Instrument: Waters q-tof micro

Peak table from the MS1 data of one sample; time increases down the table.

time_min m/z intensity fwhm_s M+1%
0.06 195.125 5.3e2 2 -
0.09 146.978 4.9e2 2 -
0.09 102.135 9.2e2 2 -
0.11 239.151 4.8e2 4 -
0.12 84.960 8.2e2 3 -
0.13 146.981 5.4e2 5 -
0.14 301.139 6.1e2 5 -
0.15 100.113 5.4e2 1 -
0.16 194.887 5.7e2 5 -
0.16 350.255 4.5e2 2 -
0.17 233.916 5.8e2 6 -
0.18 326.381 6.0e2 4 -
0.19 100.115 5.4e2 2 -
0.19 192.888 4.5e2 2 -
0.23 239.150 5.5e2 5 -
0.25 195.123 5.6e2 8 -
0.25 139.123 4.6e2 7 -
0.26 186.219 5.3e2 4 -
0.27 192.891 4.5e2 3 -
0.28 350.252 5.3e2 3 -
0.28 84.959 4.9e2 5 -
0.29 167.154 9.0e2 4 -
0.29 130.161 4.5e2 1 -
0.30 139.123 6.2e2 2 -
0.31 84.962 7.0e2 1 -
0.31 186.222 7.9e2 2 -
0.33 301.146 7.4e2 2 -
0.33 326.378 5.7e2 6 -
0.33 195.122 5.5e2 6 -
0.34 128.143 4.7e2 3 -
0.35 125.985 6.1e2 3 -
0.35 144.988 5.9e2 2 -
0.35 239.150 6.0e2 3 -
0.35 100.111 4.8e2 1 -
0.38 130.163 6.6e2 2 -
0.38 301.139 6.0e2 4 -
0.39 84.958 5.6e2 5 -
0.42 84.962 6.3e2 3 -
0.42 326.384 6.0e2 2 -
0.43 130.159 6.3e2 5 -
0.43 301.141 5.7e2 3 -
0.44 195.122 4.9e2 2 -
0.45 146.979 5.1e2 7 -
0.46 194.887 4.7e2 3 -
0.47 151.097 4.5e2 2 -
0.47 192.888 4.7e2 2 -
0.48 279.102 5.8e2 1 -
0.51 239.150 5.4e2 3 -
0.51 301.140 6.1e2 2 -
0.53 186.220 5.7e2 3 -
0.53 195.120 4.6e2 2 -
0.55 350.253 8.4e2 3 -
0.56 608.389 1.3e3 2 -
0.56 155.053 5.4e2 3 -
0.56 139.051 1.1e3 2 -
0.56 388.256 8.5e2 2 -
0.56 326.377 8.0e2 3 -
0.56 104.107 4.7e2 1 -
0.57 343.183 1.1e3 2 -
0.57 432.273 9.4e2 2 -
0.57 652.406 8.1e2 2 -
0.57 388.250 7.6e2 3 -
0.57 103.955 7.3e2 2 -
0.57 221.139 4.6e2 3 -
0.57 305.161 4.5e2 2 -
0.57 150.112 9.0e2 1 -
0.57 151.095 7.5e2 1 -
0.57 172.093 7.0e2 3 -
0.57 212.116 7.0e2 1 -
0.57 167.152 6.9e2 3 -
0.58 144.982 1.2e3 2 -
0.58 125.986 5.9e2 3 -
0.58 297.193 5.4e2 3 -
0.58 289.160 4.6e2 2 -
0.58 118.085 4.5e2 2 -
0.58 155.154 1.2e3 2 -
0.58 103.958 7.9e2 2 -
0.58 177.124 6.5e2 2 -
0.58 194.119 5.5e2 3 -
0.58 503.302 4.7e2 1 -
0.58 267.178 7.5e2 2 -
0.59 84.959 6.1e2 4 -
0.59 343.180 5.8e2 2 -
0.60 192.159 6.6e2 2 -
0.60 215.125 5.7e2 3 -
0.60 100.111 5.4e2 2 -
0.60 180.175 1.2e3 2 12
0.60 157.085 8.2e2 1 -
0.60 326.383 6.8e2 2 -
0.60 180.173 9.2e2 2 15
0.60 96.080 6.7e2 1 -
0.61 227.180 8.8e2 2 -
0.61 159.064 5.6e2 3 -
0.61 315.187 5.5e2 2 -
0.61 109.101 5.0e2 5 -
0.62 443.233 8.6e2 3 -
0.62 251.180 5.9e2 2 -
0.62 332.333 4.7e2 2 -
0.62 167.154 7.4e2 8 -
0.62 242.209 5.0e2 2 -
0.62 133.100 4.8e2 2 -
0.62 282.203 1.2e3 2 28
0.62 157.049 6.0e2 2 -
0.62 476.302 5.1e2 2 -
0.63 283.175 8.2e2 1 -
0.63 266.149 7.1e2 3 -
0.63 100.112 5.3e2 2 -
0.63 142.159 5.2e2 3 -
0.64 89.070 1.0e3 2 -
0.64 140.105 7.7e2 2 -
0.65 193.159 8.3e2 3 -
0.65 266.152 1.2e3 2 -
0.65 279.091 5.4e2 3 -
0.65 128.143 4.6e2 2 -
0.66 208.167 4.5e2 2 -
0.66 102.136 5.5e2 2 -
0.67 193.161 6.1e2 2 -
0.68 350.255 5.0e2 2 -
0.68 177.053 4.9e2 3 -
0.69 175.149 5.6e2 3 -
0.70 188.225 5.6e2 1 -
0.70 150.028 5.8e2 2 -
0.71 146.979 6.2e2 3 -
0.71 239.146 5.7e2 3 -
0.72 158.153 6.7e2 3 -
0.72 301.142 5.4e2 2 -
0.72 149.060 5.0e2 3 -
0.72 100.112 5.9e2 3 -
0.72 225.197 5.0e2 2 -
0.72 249.110 4.8e2 1 -
0.73 228.268 8.0e2 3 -
0.73 384.776 4.5e2 1 -
0.74 195.124 1.1e3 1 -
0.75 195.131 8.6e2 2 -
0.75 242.282 4.7e2 2 -
0.75 301.140 6.3e2 3 -
0.75 167.157 6.3e2 1 -
0.75 382.253 7.7e2 2 -
0.75 272.257 5.2e2 2 -
0.75 146.984 5.0e2 2 -
0.76 195.138 4.6e2 2 -
0.77 195.123 5.0e2 2 -
0.77 326.378 7.6e2 4 -
0.77 478.322 6.9e2 3 -
0.79 217.106 9.6e2 4 -
0.79 318.195 8.4e2 1 -
0.79 480.352 1.2e3 3 -
0.79 145.123 9.5e2 3 -
0.79 473.252 5.7e2 3 -
0.79 239.150 5.4e2 3 -
0.79 147.079 1.3e3 2 -
0.79 200.237 4.6e2 2 -
0.80 155.070 5.4e2 2 -
0.81 163.133 8.9e2 2 -
0.81 242.284 8.0e2 3 -
0.81 89.060 5.6e2 5 -
0.82 146.980 5.5e2 4 -
0.82 128.144 6.4e2 1 -
0.82 318.197 5.7e2 2 -
0.82 221.119 5.5e2 2 -
0.82 301.139 5.9e2 2 -
0.83 341.093 8.0e2 2 -
0.83 275.256 1.0e3 3 -
0.84 102.137 6.7e2 2 -
0.84 326.374 5.8e2 3 -
0.84 336.312 1.0e3 3 21
0.84 161.099 4.6e2 3 -
0.84 114.093 4.6e2 1 -
0.84 235.170 4.6e2 2 -
0.85 381.345 6.3e2 2 -
0.85 732.534 5.0e2 2 -
0.85 249.183 8.6e2 4 -
0.85 509.333 5.2e2 2 -
0.85 401.270 4.9e2 2 -
0.86 429.319 8.0e2 4 -
0.86 517.373 7.3e2 3 -
0.86 327.216 4.6e2 1 -
0.86 326.207 1.0e3 2 -
0.86 167.154 7.8e2 6 -
0.86 540.443 5.9e2 3 -
0.86 195.120 5.5e2 2 -
0.86 503.208 5.3e2 1 -
0.86 708.483 7.1e2 3 -
0.86 517.365 6.1e2 2 53
0.86 146.980 5.0e2 2 -
0.87 106.086 7.1e2 3 -
0.87 228.199 5.8e2 1 -
0.87 489.323 4.8e2 1 -
0.87 151.097 9.0e2 3 -
0.87 620.443 8.9e2 2 -
0.87 452.317 7.7e2 3 -
0.87 470.387 5.1e2 3 -
0.88 408.345 8.6e2 2 -
0.88 495.395 8.2e2 2 -
0.88 732.549 5.9e2 5 -
0.88 297.222 5.5e2 2 -
0.88 239.148 5.2e2 3 -
0.88 453.397 5.1e2 2 -
0.89 244.226 1.0e3 3 -
0.89 601.459 6.8e2 2 -
